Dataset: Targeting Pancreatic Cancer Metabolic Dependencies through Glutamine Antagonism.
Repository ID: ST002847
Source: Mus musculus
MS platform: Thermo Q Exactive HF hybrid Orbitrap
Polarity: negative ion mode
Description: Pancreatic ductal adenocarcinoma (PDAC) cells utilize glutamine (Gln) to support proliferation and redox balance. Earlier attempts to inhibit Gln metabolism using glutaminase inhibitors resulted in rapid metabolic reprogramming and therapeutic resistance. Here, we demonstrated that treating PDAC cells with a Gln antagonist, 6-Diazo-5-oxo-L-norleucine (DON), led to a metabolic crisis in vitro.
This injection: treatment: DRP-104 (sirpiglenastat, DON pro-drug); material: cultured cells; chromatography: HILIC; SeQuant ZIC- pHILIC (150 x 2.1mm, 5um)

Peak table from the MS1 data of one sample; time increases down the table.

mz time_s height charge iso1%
163.0726 717 5.1e4 - -
305.9816 717 4.8e4 - -
225.7948 717 4.7e4 - -
78.0061 717 4.0e4 - -
191.0552 717 3.6e4 - -
91.0055 717 3.6e4 - -
321.1291 719 1.4e5 1 14
168.0418 719 6.2e4 - -
351.0925 719 5.9e4 - -
77.9686 719 3.9e4 - -
77.9606 719 3.2e4 - -
189.0394 719 2.6e4 - -
96.9856 720 1.2e5 - -
94.9959 720 1.2e5 - -
78.9703 720 8.2e4 - -
148.0498 720 6.9e4 - -
182.1017 720 6.2e4 - -
91.0363 720 4.6e4 - -
76.9809 720 3.1e4 - -
71.0126 720 2.7e4 - -
77.9711 722 6.3e4 - -
280.0345 722 5.8e4 - -
272.0528 722 5.7e4 - -
301.0642 722 5.1e4 - -
74.0349 722 4.5e4 - -
96.9514 723 1.3e5 - -
124.0063 723 7.3e4 - -
152.0110 723 6.2e4 - -
77.9839 723 3.8e4 - -
95.9787 725 1.2e5 - -
168.0420 725 7.6e4 - -
121.8502 725 7.3e4 - -
77.9852 725 3.5e4 - -
77.0272 726 1.3e5 1 7
96.9509 726 1.2e5 - -
71.0126 726 7.4e4 - -
77.9725 726 6.3e4 - -
74.0119 726 5.9e4 - -
77.9955 726 5.9e4 - -
152.0103 726 5.4e4 - -
213.9907 726 4.4e4 - -
119.0157 727 1.2e5 - -
154.0110 727 7.9e4 - -
121.8275 727 7.8e4 - -
292.0588 727 7.5e4 - -
77.9733 727 6.1e4 - -
119.0286 727 5.2e4 - -
116.9333 727 5.1e4 - -
487.4008 727 4.8e4 - -
121.8517 727 4.7e4 - -
245.0613 727 4.5e4 - -
77.9843 727 4.2e4 - -
130.0494 727 2.9e4 - -
287.0484 729 1.4e5 1 9
133.0256 729 1.2e5 - -
121.8698 729 8.0e4 - -
77.9712 729 6.5e4 - -
131.6707 729 3.9e4 - -
91.0490 729 3.8e4 - -
167.0341 729 3.7e4 - -
397.1132 729 2.9e4 - -
121.8488 730 8.9e4 - -
88.0545 730 8.1e4 - -
96.9860 730 7.5e4 - -
139.0437 730 4.7e4 - -
182.1034 730 4.2e4 - -
92.0306 730 4.0e4 - -
159.0286 730 3.7e4 - -
78.0065 730 3.6e4 - -
92.0626 730 3.2e4 - -
77.9948 731 5.1e4 - -
77.9835 731 4.3e4 - -
132.3887 731 3.6e4 - -
132.0044 731 2.8e4 - -
157.1222 732 4.9e4 - -
140.0707 732 3.9e4 - -
96.9853 734 1.2e5 - -
77.9715 734 5.1e4 - -
183.0616 734 3.2e4 - -
121.8508 735 6.0e4 - -
77.9731 735 5.3e4 - -
131.0342 735 3.0e4 - -
136.8622 736 5.2e4 - -
132.0573 737 1.7e5 - -
94.9625 737 1.2e5 - -
161.0445 737 1.0e5 - -
121.8716 737 5.3e4 - -
104.0146 737 5.0e4 - -
404.1027 737 3.5e4 - -
76.9566 737 3.1e4 - -
166.0150 737 2.9e4 - -
104.0537 737 2.8e4 - -
228.9481 739 3.9e4 - -
305.9790 739 3.8e4 - -
84.0078 739 3.3e4 - -
277.9994 739 2.8e4 - -
154.0615 739 2.7e4 - -
487.0982 739 2.7e4 - -
163.0726 740 6.1e4 - -
121.8716 740 4.9e4 - -
154.0606 740 3.5e4 - -
428.0247 740 2.6e4 - -
217.0820 742 1.8e5 1 6
313.1421 742 9.0e4 - -
269.0881 742 6.8e4 - -
77.9728 742 4.1e4 - -
450.1713 742 3.9e4 - -
360.1400 742 3.7e4 - -
248.9827 742 3.7e4 - -
167.0566 742 3.2e4 - -
111.0077 742 2.8e4 - -
247.0925 743 1.7e5 1 10
132.0021 743 9.0e4 - -
134.0458 743 8.5e4 - -
270.9673 743 7.1e4 - -
306.9885 743 4.4e4 - -
305.9810 743 3.8e4 - -
212.9615 743 3.6e4 - -
169.0972 743 2.7e4 - -
243.0977 744 9.8e4 1 12
228.9496 744 4.0e4 - -
91.0052 744 4.0e4 - -
77.9934 744 3.1e4 - -
229.0751 744 3.1e4 - -
306.1747 744 2.9e4 - -
185.0553 744 2.8e4 - -
94.9630 745 1.0e5 - -
195.9988 745 5.8e4 - -
77.9684 745 4.3e4 - -
223.0449 745 2.6e4 - -
77.9961 745 2.6e4 - -
291.0827 747 1.4e5 1 11
126.9036 747 9.7e4 - -
121.8499 747 5.4e4 - -
121.8278 747 5.2e4 - -
77.9957 747 4.6e4 - -
91.0365 747 4.6e4 - -
77.9722 747 3.8e4 - -
185.0560 747 3.2e4 - -
225.7950 747 3.2e4 - -
137.0230 747 2.8e4 - -
94.9963 748 1.1e5 - -
181.0133 748 1.1e5 1 14
485.0565 748 5.1e4 - -
114.9003 748 3.9e4 - -
391.1601 748 3.8e4 - -
138.9786 748 3.5e4 - -
177.0393 748 3.4e4 - -
75.0075 748 3.1e4 - -
587.0875 748 3.0e4 - -
91.0056 748 2.9e4 - -
496.1083 748 2.7e4 - -
543.0613 750 1.7e5 1 13
80.9639 750 1.7e5 - -
114.9349 750 1.6e5 - -
323.0273 750 1.1e5 1 12
121.8469 750 6.8e4 - -
77.9936 750 5.3e4 - -
77.9707 750 5.2e4 - -
143.0447 750 4.5e4 - -
77.9830 750 3.3e4 - -
655.1581 750 2.6e4 - -
606.0721 751 1.5e5 - -
687.0601 751 1.3e5 1 19
572.0879 751 6.4e4 - -
121.8689 751 6.0e4 - -
121.8250 751 5.7e4 - -
649.0754 751 5.2e4 1 21
487.3831 751 3.4e4 - -
453.0569 751 3.2e4 - -
168.0489 751 2.9e4 - -
637.0767 751 2.8e4 - -
417.0161 752 6.2e4 - -
121.8695 752 6.0e4 - -
620.1256 752 5.4e4 1 25
77.9941 752 4.9e4 - -
524.0775 752 4.2e4 - -
373.0091 752 3.9e4 - -
157.1224 752 3.1e4 - -
313.1477 753 9.9e4 - -
77.9711 753 5.7e4 - -
121.8255 753 5.6e4 - -
232.0097 753 4.7e4 - -
192.0171 753 4.3e4 - -
313.9446 753 3.4e4 - -
167.0567 753 3.1e4 - -
494.9938 753 3.0e4 - -
546.0607 753 2.9e4 - -
224.8024 753 2.7e4 - -
322.0434 755 1.1e5 - -
543.0070 755 6.3e4 - -
393.0164 755 4.9e4 - -
613.1367 755 3.7e4 - -
260.0225 755 3.5e4 - -
77.9825 755 3.3e4 - -
77.9683 755 3.0e4 - -
96.9854 756 1.3e5 - -
312.9475 756 7.9e4 - -
194.0242 756 7.7e4 - -
78.9705 756 5.9e4 - -
